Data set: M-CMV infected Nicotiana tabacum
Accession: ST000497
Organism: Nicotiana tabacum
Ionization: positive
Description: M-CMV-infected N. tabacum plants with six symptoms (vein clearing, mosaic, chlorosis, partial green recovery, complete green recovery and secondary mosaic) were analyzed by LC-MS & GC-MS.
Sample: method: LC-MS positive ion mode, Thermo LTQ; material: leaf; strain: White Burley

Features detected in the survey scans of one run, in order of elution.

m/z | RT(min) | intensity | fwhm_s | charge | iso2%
338.1 | 1.90 | 2.7e4 | 2 | - | -
775.6 | 1.90 | 2.0e4 | 2 | 1 | -
443.2 | 1.90 | 1.7e4 | 2 | - | -
336.1 | 1.90 | 1.5e4 | 2 | - | -
262.3 | 1.90 | 1.4e4 | 2 | - | -
426.8 | 1.90 | 1.1e4 | 2 | - | -
330.3 | 1.91 | 3.3e4 | 2 | - | -
189.2 | 1.91 | 2.4e4 | 2 | - | -
247.1 | 1.91 | 2.3e4 | 3 | - | -
239.0 | 1.91 | 2.2e4 | 2 | - | -
516.5 | 1.91 | 2.0e4 | 3 | - | -
120.0 | 1.91 | 1.8e4 | 2 | - | -
353.1 | 1.91 | 1.3e4 | 2 | - | -
715.0 | 1.91 | 1.3e4 | 2 | - | -
352.4 | 1.91 | 1.3e4 | 2 | - | -
556.7 | 1.91 | 1.2e4 | 3 | - | -
444.0 | 1.92 | 5.3e4 | 2 | 1 | -
235.2 | 1.92 | 2.9e4 | 2 | - | -
297.1 | 1.92 | 2.1e4 | 2 | - | -
556.1 | 1.92 | 1.6e4 | 2 | - | -
250.1 | 1.92 | 1.6e4 | 3 | - | -
430.2 | 1.92 | 1.3e4 | 2 | - | -
392.3 | 1.93 | 1.4e4 | 3 | - | -
419.3 | 1.93 | 1.1e4 | 2 | - | -
226.3 | 1.93 | 1.1e4 | 4 | - | -
225.3 | 1.93 | 3.2e4 | 2 | - | -
100.1 | 1.93 | 2.1e4 | 2 | - | -
449.2 | 1.93 | 1.7e4 | 2 | - | -
227.2 | 1.93 | 1.6e4 | 2 | - | -
500.3 | 1.93 | 1.1e4 | 3 | - | -
219.2 | 1.94 | 2.7e4 | 2 | - | -
298.2 | 1.94 | 1.9e4 | 2 | - | -
270.2 | 1.94 | 1.7e4 | 2 | - | -
512.2 | 1.94 | 1.4e4 | 4 | - | -
374.1 | 1.94 | 1.4e4 | 3 | - | -
221.2 | 1.95 | 1.8e4 | 3 | - | -
294.2 | 1.95 | 1.2e4 | 4 | - | -
237.2 | 1.95 | 1.5e4 | 4 | - | -
486.4 | 1.96 | 4.4e4 | 2 | - | -
324.1 | 1.96 | 3.7e4 | 3 | - | -
260.2 | 1.96 | 2.6e4 | 2 | - | -
206.1 | 1.97 | 3.0e4 | 9 | - | -
401.1 | 1.97 | 2.0e4 | 4 | 1 | -
263.3 | 1.97 | 1.7e4 | 2 | - | -
284.2 | 1.97 | 4.8e4 | 3 | - | -
224.1 | 1.97 | 2.8e4 | 2 | - | -
228.1 | 1.97 | 1.1e4 | 6 | - | -
265.3 | 1.98 | 3.6e4 | 2 | - | -
337.3 | 1.98 | 1.3e4 | 2 | - | -
203.1 | 2.00 | 3.5e4 | 3 | - | -
286.3 | 2.01 | 1.2e4 | 11 | - | -
353.4 | 2.02 | 1.5e4 | 4 | 1 | -
328.3 | 2.02 | 1.2e4 | 3 | - | -
469.3 | 2.02 | 1.2e4 | 2 | 1 | -
190.1 | 2.02 | 1.1e4 | 17 | - | -
285.2 | 2.02 | 1.1e4 | 7 | - | -
347.5 | 2.03 | 3.6e4 | 2 | - | -
449.3 | 2.03 | 2.6e4 | 2 | 1 | -
189.1 | 2.03 | 2.2e4 | 3 | - | -
353.2 | 2.03 | 1.9e4 | 3 | 1 | -
233.2 | 2.03 | 1.6e4 | 3 | - | -
309.2 | 2.03 | 1.3e4 | 8 | - | -
425.4 | 2.03 | 1.1e4 | 1 | 1 | -
484.3 | 2.03 | 1.8e4 | 2 | 1 | -
298.2 | 2.03 | 1.2e4 | 4 | - | -
182.1 | 2.04 | 3.6e4 | 14 | - | -
217.1 | 2.04 | 2.1e4 | 17 | - | -
95.5 | 2.05 | 4.5e4 | 7 | - | -
140.1 | 2.05 | 1.8e4 | 2 | - | -
222.2 | 2.05 | 1.5e4 | 5 | - | -
103.1 | 2.05 | 1.5e4 | 46 | - | -
396.4 | 2.05 | 1.1e4 | 3 | - | -
441.0 | 2.05 | 1.0e4 | 7 | - | -
121.1 | 2.06 | 1.3e4 | 11 | - | -
268.2 | 2.06 | 1.3e4 | 3 | - | -
188.1 | 2.07 | 4.5e4 | 2 | - | -
261.2 | 2.07 | 1.4e4 | 2 | - | -
413.8 | 2.08 | 1.1e4 | 3 | - | -
385.0 | 2.09 | 3.0e4 | 2 | - | -
461.3 | 2.09 | 2.9e4 | 3 | 1 | -
293.3 | 2.09 | 1.7e4 | 2 | - | -
310.1 | 2.09 | 1.5e4 | 5 | - | -
484.2 | 2.09 | 1.3e4 | 2 | - | -
460.9 | 2.10 | 5.5e4 | 2 | 1 | -
238.2 | 2.10 | 2.6e4 | 2 | - | -
257.1 | 2.10 | 1.9e4 | 3 | - | -
341.2 | 2.10 | 1.2e4 | 3 | - | -
234.2 | 2.11 | 5.0e4 | 2 | - | -
178.1 | 2.11 | 5.1e4 | 2 | - | -
179.2 | 2.11 | 2.0e4 | 8 | - | -
296.1 | 2.12 | 3.8e4 | 3 | 1 | -
235.2 | 2.12 | 3.4e4 | 2 | - | -
219.2 | 2.12 | 1.4e4 | 4 | - | -
384.1 | 2.13 | 1.4e4 | 3 | - | -
295.0 | 2.13 | 1.3e4 | 2 | - | -
367.2 | 2.13 | 1.0e4 | 2 | - | -
332.2 | 2.14 | 4.5e4 | 2 | 1 | -
247.2 | 2.14 | 1.4e4 | 3 | - | -
352.3 | 2.14 | 1.3e4 | 2 | - | -
359.1 | 2.14 | 1.3e4 | 2 | - | -
337.2 | 2.14 | 1.3e4 | 2 | - | -
387.5 | 2.14 | 1.1e4 | 4 | - | -
364.3 | 2.15 | 1.6e4 | 2 | 1 | -
336.1 | 2.15 | 1.5e4 | 2 | - | -
342.1 | 2.15 | 1.2e4 | 5 | - | -
444.5 | 2.15 | 9.9e3 | 3 | - | -
212.1 | 2.16 | 4.5e4 | 2 | - | -
229.0 | 2.16 | 3.4e4 | 2 | - | -
230.1 | 2.16 | 1.5e4 | 5 | - | -
160.2 | 2.16 | 1.4e4 | 14 | - | -
355.2 | 2.16 | 1.3e4 | 2 | - | -
228.2 | 2.16 | 1.0e4 | 4 | - | -
500.4 | 2.16 | 1.0e4 | 3 | - | -
516.4 | 2.16 | 3.8e4 | 2 | 1 | 18
370.1 | 2.16 | 1.6e4 | 3 | - | -
351.6 | 2.16 | 1.4e4 | 5 | - | -
208.1 | 2.18 | 5.6e4 | 2 | - | -
526.7 | 2.18 | 1.2e4 | 4 | - | -
264.1 | 2.19 | 1.3e4 | 4 | - | -
301.2 | 2.19 | 4.1e4 | 4 | - | -
130.1 | 2.19 | 2.8e4 | 3 | - | -
129.1 | 2.19 | 1.7e4 | 16 | - | -
158.2 | 2.20 | 5.4e4 | 2 | - | -
468.4 | 2.20 | 1.6e4 | 2 | 1 | -
483.4 | 2.20 | 1.3e4 | 3 | - | -
354.3 | 2.20 | 1.0e4 | 2 | - | -
439.2 | 2.21 | 3.7e4 | 2 | 1 | -
245.1 | 2.21 | 1.6e4 | 2 | - | -
438.4 | 2.21 | 3.6e4 | 1 | - | -
223.1 | 2.21 | 1.4e4 | 3 | - | -
177.1 | 2.21 | 1.4e4 | 3 | - | -
395.3 | 2.21 | 1.3e4 | 2 | - | -
484.4 | 2.21 | 1.3e4 | 2 | - | -
146.1 | 2.22 | 2.4e4 | 2 | - | -
330.2 | 2.22 | 1.4e4 | 2 | - | -
298.1 | 2.23 | 4.1e4 | 2 | - | -
521.3 | 2.23 | 1.1e4 | 2 | - | -
290.3 | 2.23 | 1.1e4 | 3 | - | -
490.1 | 2.23 | 3.8e4 | 2 | 1 | -
307.3 | 2.23 | 2.4e4 | 4 | - | -
303.3 | 2.23 | 2.1e4 | 2 | - | -
341.0 | 2.23 | 1.5e4 | 3 | - | -
308.4 | 2.23 | 1.1e4 | 2 | - | -
522.2 | 2.23 | 9.9e3 | 2 | - | -
488.1 | 2.24 | 5.2e4 | 2 | 1 | -
441.0 | 2.24 | 3.8e4 | 2 | - | -
889.4 | 2.24 | 3.1e4 | 2 | - | -
82.8 | 2.24 | 2.8e4 | 2 | - | -
681.3 | 2.24 | 2.2e4 | 2 | - | -
192.2 | 2.24 | 2.0e4 | 2 | - | -
518.2 | 2.24 | 2.0e4 | 2 | - | -
682.4 | 2.24 | 1.9e4 | 2 | - | -
647.3 | 2.24 | 1.5e4 | 1 | - | -
519.2 | 2.24 | 1.4e4 | 2 | - | -
283.2 | 2.24 | 1.3e4 | 2 | - | -
294.2 | 2.24 | 1.3e4 | 6 | - | -
684.3 | 2.24 | 1.2e4 | 2 | - | -
837.8 | 2.24 | 1.2e4 | 3 | - | -
371.2 | 2.24 | 1.1e4 | 10 | - | -
838.6 | 2.24 | 1.1e4 | 2 | - | -
392.2 | 2.25 | 2.8e4 | 2 | - | -
487.3 | 2.25 | 1.8e4 | 2 | - | -
306.2 | 2.26 | 5.3e4 | 2 | - | -
413.3 | 2.26 | 3.0e4 | 2 | - | -
514.4 | 2.26 | 2.5e4 | 2 | - | -
387.1 | 2.26 | 2.0e4 | 2 | - | -
231.2 | 2.26 | 2.0e4 | 2 | - | -
367.2 | 2.26 | 1.6e4 | 2 | - | -
100.0 | 2.26 | 1.2e4 | 25 | - | -
302.2 | 2.26 | 1.0e4 | 2 | - | -
178.1 | 2.26 | 3.1e4 | 2 | - | -
510.2 | 2.26 | 1.8e4 | 2 | 1 | 23
328.2 | 2.26 | 1.5e4 | 2 | - | -
483.1 | 2.26 | 1.4e4 | 2 | - | -
336.0 | 2.26 | 1.1e4 | 4 | - | -
408.4 | 2.26 | 1.0e4 | 3 | - | -
227.1 | 2.27 | 4.9e4 | 2 | - | -
264.0 | 2.27 | 1.2e4 | 3 | - | -
385.4 | 2.28 | 3.3e4 | 2 | - | -
380.2 | 2.28 | 1.9e4 | 2 | - | -
289.1 | 2.28 | 1.4e4 | 3 | - | -
265.2 | 2.28 | 4.7e4 | 2 | - | -
276.1 | 2.29 | 2.0e4 | 2 | - | -
433.3 | 2.29 | 1.3e4 | 2 | 1 | -
366.2 | 2.29 | 1.1e4 | 2 | - | -
442.7 | 2.30 | 2.7e4 | 3 | - | -
284.2 | 2.30 | 1.9e4 | 2 | - | -
252.2 | 2.30 | 1.8e4 | 3 | - | -
882.8 | 2.30 | 1.8e4 | 2 | 1 | -
342.2 | 2.30 | 1.1e4 | 2 | - | -
442.0 | 2.30 | 5.4e4 | 2 | - | -
236.2 | 2.30 | 2.0e4 | 12 | - | -
256.1 | 2.31 | 5.0e4 | 2 | 1 | -
356.1 | 2.31 | 2.0e4 | 2 | - | -
119.0 | 2.31 | 1.2e4 | 24 | - | -
270.2 | 2.31 | 9.9e3 | 2 | - | -
303.5 | 2.32 | 2.4e4 | 11 | - | -
407.3 | 2.32 | 1.6e4 | 3 | - | -
261.3 | 2.32 | 1.0e4 | 2 | - | -
407.9 | 2.32 | 5.2e4 | 2 | 1 | -
165.1 | 2.32 | 2.0e4 | 23 | - | -
635.3 | 2.32 | 1.3e4 | 2 | 1 | -
208.1 | 2.33 | 3.9e4 | 2 | - | -
600.6 | 2.33 | 1.2e4 | 2 | 1 | -
301.2 | 2.34 | 5.5e4 | 2 | - | -
389.3 | 2.34 | 1.2e4 | 3 | 1 | -
312.1 | 2.35 | 1.7e4 | 3 | - | -
296.1 | 2.35 | 1.6e4 | 4 | - | -
238.1 | 2.35 | 1.0e4 | 5 | - | -
387.1 | 2.35 | 2.7e4 | 2 | 1 | -
392.3 | 2.35 | 2.2e4 | 2 | 1 | -
342.2 | 2.35 | 2.0e4 | 3 | 1 | -
144.1 | 2.35 | 1.6e4 | 3 | - | -
347.2 | 2.35 | 1.2e4 | 2 | - | -
354.2 | 2.35 | 1.1e4 | 3 | - | -
323.2 | 2.38 | 5.1e4 | 2 | 1 | 11
176.2 | 2.38 | 3.2e4 | 2 | - | -
446.2 | 2.38 | 1.4e4 | 9 | - | -
335.4 | 2.38 | 1.3e4 | 5 | - | -
174.2 | 2.38 | 3.2e4 | 2 | - | -
310.1 | 2.38 | 2.0e4 | 4 | 1 | -
265.3 | 2.39 | 1.8e4 | 3 | - | -
268.2 | 2.39 | 1.5e4 | 10 | - | -
295.2 | 2.40 | 4.4e4 | 3 | - | -
482.4 | 2.40 | 2.1e4 | 2 | - | -
195.2 | 2.41 | 4.9e4 | 5 | - | -
502.3 | 2.42 | 1.8e4 | 3 | 1 | -
334.6 | 2.42 | 1.4e4 | 5 | - | -
340.3 | 2.42 | 3.7e4 | 2 | 1 | -
292.5 | 2.43 | 3.8e4 | 4 | - | -
353.2 | 2.43 | 1.0e4 | 4 | - | -
389.6 | 2.44 | 2.5e4 | 5 | - | -
85.0 | 2.44 | 2.3e4 | 23 | - | -
226.1 | 2.44 | 1.2e4 | 3 | - | -
583.8 | 2.45 | 3.2e4 | 8 | - | -
118.1 | 2.45 | 2.8e4 | 41 | - | -
129.1 | 2.45 | 1.7e4 | 19 | - | -
92.0 | 2.45 | 1.1e4 | 46 | - | -
462.0 | 2.45 | 1.0e4 | 11 | - | -
162.2 | 2.45 | 1.8e4 | 21 | - | -
192.1 | 2.45 | 1.8e4 | 4 | - | -
379.2 | 2.45 | 1.7e4 | 4 | - | -
137.1 | 2.45 | 1.5e4 | 24 | - | -
441.0 | 2.45 | 1.1e4 | 10 | - | -
177.1 | 2.45 | 1.1e4 | 19 | - | -
172.1 | 2.46 | 2.0e4 | 6 | - | -
189.1 | 2.46 | 1.4e4 | 15 | - | -
307.5 | 2.46 | 1.0e4 | 4 | - | -
308.2 | 2.47 | 2.7e4 | 3 | - | -
272.2 | 2.47 | 1.9e4 | 2 | - | -
359.3 | 2.47 | 1.8e4 | 3 | - | -
362.3 | 2.47 | 1.4e4 | 2 | - | -
564.5 | 2.47 | 1.0e4 | 2 | 1 | 26
355.1 | 2.48 | 2.7e4 | 2 | - | -
519.2 | 2.48 | 1.6e4 | 3 | 1 | -
416.4 | 2.48 | 1.7e4 | 3 | 1 | -
262.3 | 2.48 | 1.3e4 | 2 | - | -
372.1 | 2.48 | 1.1e4 | 2 | - | -
518.6 | 2.48 | 1.1e4 | 4 | - | -
440.6 | 2.48 | 1.0e4 | 6 | - | -
496.5 | 2.49 | 2.6e4 | 4 | 1 | 21
484.4 | 2.49 | 2.4e4 | 2 | 1 | -
194.9 | 2.49 | 2.0e4 | 3 | - | -
470.4 | 2.50 | 1.8e4 | 2 | 1 | -
496.3 | 2.50 | 1.3e4 | 3 | - | -
294.3 | 2.50 | 1.1e4 | 5 | - | -
295.0 | 2.51 | 3.4e4 | 4 | - | -
194.1 | 2.51 | 2.9e4 | 4 | - | -
257.2 | 2.51 | 1.4e4 | 2 | - | -
346.2 | 2.51 | 1.1e4 | 5 | - | -
227.1 | 2.52 | 4.7e4 | 2 | 1 | -
246.1 | 2.52 | 2.8e4 | 2 | - | -
392.1 | 2.52 | 2.6e4 | 2 | 1 | -
276.1 | 2.52 | 1.8e4 | 2 | - | -
405.5 | 2.52 | 1.5e4 | 9 | - | -
218.1 | 2.53 | 1.7e4 | 15 | - | -
372.1 | 2.53 | 1.2e4 | 2 | - | -
258.2 | 2.53 | 1.1e4 | 6 | - | -
426.1 | 2.53 | 1.1e4 | 3 | - | -
193.2 | 2.54 | 4.3e4 | 2 | - | -
370.0 | 2.54 | 2.3e4 | 2 | - | -
355.2 | 2.54 | 2.1e4 | 2 | - | -
285.2 | 2.54 | 1.9e4 | 2 | - | -
356.2 | 2.54 | 1.5e4 | 2 | - | -
413.3 | 2.54 | 2.9e4 | 2 | 1 | -
359.4 | 2.54 | 1.2e4 | 4 | - | -
324.8 | 2.54 | 1.2e4 | 4 | - | -
314.2 | 2.54 | 1.1e4 | 2 | - | -
445.8 | 2.55 | 1.1e4 | 5 | - | -
318.1 | 2.56 | 1.2e4 | 4 | - | -
312.2 | 2.57 | 2.0e4 | 3 | - | -
637.7 | 2.57 | 1.3e4 | 1 | - | -
232.1 | 2.57 | 2.5e4 | 2 | - | -
317.4 | 2.58 | 1.2e4 | 5 | - | -
725.4 | 2.59 | 1.6e4 | 7 | 1 | -
363.3 | 2.60 | 2.3e4 | 5 | - | -
472.4 | 2.61 | 3.6e4 | 2 | 1 | 10
484.0 | 2.61 | 1.8e4 | 9 | - | -
199.0 | 2.61 | 5.5e4 | 19 | - | -
290.5 | 2.61 | 3.0e4 | 2 | - | -
252.2 | 2.61 | 3.0e4 | 2 | - | -
370.1 | 2.61 | 2.7e4 | 2 | - | -
371.1 | 2.61 | 1.8e4 | 2 | - | -
251.2 | 2.61 | 1.6e4 | 3 | - | -
257.1 | 2.61 | 1.4e4 | 2 | - | -
373.4 | 2.61 | 1.4e4 | 2 | - | -
228.2 | 2.61 | 1.4e4 | 2 | - | -
219.1 | 2.62 | 3.2e4 | 2 | - | -
179.1 | 2.62 | 3.1e4 | 2 | - | -
221.2 | 2.62 | 2.8e4 | 2 | - | -
227.2 | 2.62 | 2.6e4 | 2 | - | -
484.5 | 2.62 | 1.7e4 | 4 | - | -
214.1 | 2.62 | 1.4e4 | 4 | - | -
225.2 | 2.63 | 2.6e4 | 3 | - | -
461.4 | 2.63 | 2.4e4 | 2 | - | -
237.2 | 2.63 | 1.5e4 | 3 | - | -
456.3 | 2.63 | 1.4e4 | 5 | - | -
471.4 | 2.63 | 1.1e4 | 2 | - | -
183.1 | 2.63 | 3.2e4 | 2 | - | -
359.3 | 2.63 | 2.7e4 | 3 | - | -
450.3 | 2.63 | 2.6e4 | 1 | - | -
288.2 | 2.63 | 2.0e4 | 5 | - | -
289.2 | 2.64 | 1.7e4 | 3 | - | -
299.4 | 2.64 | 1.7e4 | 2 | - | -
470.3 | 2.64 | 1.6e4 | 2 | - | -
338.1 | 2.64 | 1.2e4 | 3 | - | -
190.1 | 2.65 | 4.5e4 | 2 | - | -
220.1 | 2.65 | 2.8e4 | 2 | - | -
300.1 | 2.65 | 2.4e4 | 3 | - | -
357.4 | 2.65 | 1.9e4 | 2 | - | -
574.4 | 2.65 | 1.8e4 | 3 | - | -
337.2 | 2.65 | 1.6e4 | 3 | - | -
435.3 | 2.65 | 1.5e4 | 3 | - | -
437.1 | 2.65 | 1.5e4 | 2 | - | -
365.1 | 2.65 | 1.5e4 | 1 | - | -
412.3 | 2.65 | 1.5e4 | 2 | - | -
426.2 | 2.65 | 1.4e4 | 2 | - | -
242.1 | 2.65 | 1.4e4 | 2 | - | -
436.3 | 2.65 | 1.2e4 | 3 | - | -
259.2 | 2.65 | 1.2e4 | 5 | - | -
578.6 | 2.65 | 1.2e4 | 3 | - | -
421.3 | 2.65 | 1.1e4 | 2 | - | -
417.4 | 2.65 | 1.0e4 | 1 | - | -
353.0 | 2.65 | 4.8e4 | 2 | 1 | -
374.2 | 2.65 | 2.3e4 | 1 | - | -
406.3 | 2.65 | 1.8e4 | 5 | - | -
351.8 | 2.65 | 1.4e4 | 2 | - | -
501.4 | 2.65 | 1.2e4 | 2 | - | -
443.2 | 2.65 | 1.2e4 | 3 | - | -
439.3 | 2.66 | 4.8e4 | 2 | - | -
381.3 | 2.66 | 3.7e4 | 1 | 1 | -
413.3 | 2.66 | 3.1e4 | 3 | - | -
434.1 | 2.66 | 2.9e4 | 2 | - | -
493.5 | 2.66 | 2.2e4 | 5 | 1 | -
245.2 | 2.66 | 1.9e4 | 4 | - | -
316.1 | 2.66 | 1.6e4 | 4 | - | -
590.3 | 2.66 | 1.5e4 | 2 | - | -
352.3 | 2.66 | 1.4e4 | 3 | - | -
267.3 | 2.66 | 1.2e4 | 3 | - | -
511.8 | 2.66 | 1.2e4 | 2 | - | -
476.5 | 2.66 | 1.1e4 | 4 | - | -
834.1 | 2.66 | 1.1e4 | 3 | - | -
591.3 | 2.67 | 5.1e4 | 2 | 1 | 22
258.0 | 2.67 | 4.2e4 | 2 | - | -
385.4 | 2.67 | 3.6e4 | 2 | - | -
229.2 | 2.67 | 3.1e4 | 2 | - | -
216.2 | 2.67 | 2.8e4 | 3 | - | -
458.2 | 2.67 | 1.9e4 | 3 | 1 | -
611.2 | 2.67 | 1.9e4 | 3 | 1 | -
423.3 | 2.67 | 1.8e4 | 2 | - | -
467.8 | 2.67 | 1.7e4 | 2 | - | -
576.6 | 2.67 | 1.5e4 | 3 | - | -
635.0 | 2.67 | 1.5e4 | 3 | - | -
575.3 | 2.67 | 1.4e4 | 2 | - | -
238.3 | 2.67 | 1.4e4 | 2 | - | -
319.1 | 2.67 | 1.3e4 | 4 | - | -
451.2 | 2.67 | 1.2e4 | 2 | - | -
478.3 | 2.67 | 1.1e4 | 2 | - | -
835.3 | 2.67 | 1.1e4 | 2 | - | -
624.1 | 2.67 | 4.6e4 | 2 | 1 | -
622.5 | 2.67 | 4.5e4 | 2 | - | -
150.1 | 2.67 | 4.4e4 | 8 | - | -
609.2 | 2.67 | 3.8e4 | 2 | 1 | -
110.1 | 2.67 | 3.3e4 | 2 | - | -
628.4 | 2.67 | 2.6e4 | 2 | 1 | 23
597.0 | 2.67 | 2.2e4 | 2 | 1 | -
605.0 | 2.67 | 1.9e4 | 3 | - | -
453.7 | 2.67 | 1.9e4 | 2 | - | -
433.2 | 2.67 | 1.6e4 | 2 | - | -
594.1 | 2.67 | 1.4e4 | 2 | 1 | -
333.3 | 2.68 | 3.3e4 | 3 | - | -
498.9 | 2.68 | 2.8e4 | 2 | - | -
386.3 | 2.68 | 2.3e4 | 2 | - | -
499.7 | 2.68 | 2.0e4 | 2 | - | -
452.9 | 2.68 | 1.6e4 | 4 | - | -
422.3 | 2.68 | 1.5e4 | 3 | - | -
485.2 | 2.68 | 1.0e4 | 4 | - | -
596.3 | 2.68 | 1.0e4 | 3 | - | -
290.9 | 2.69 | 2.4e4 | 6 | - | -
287.4 | 2.69 | 2.0e4 | 3 | - | -
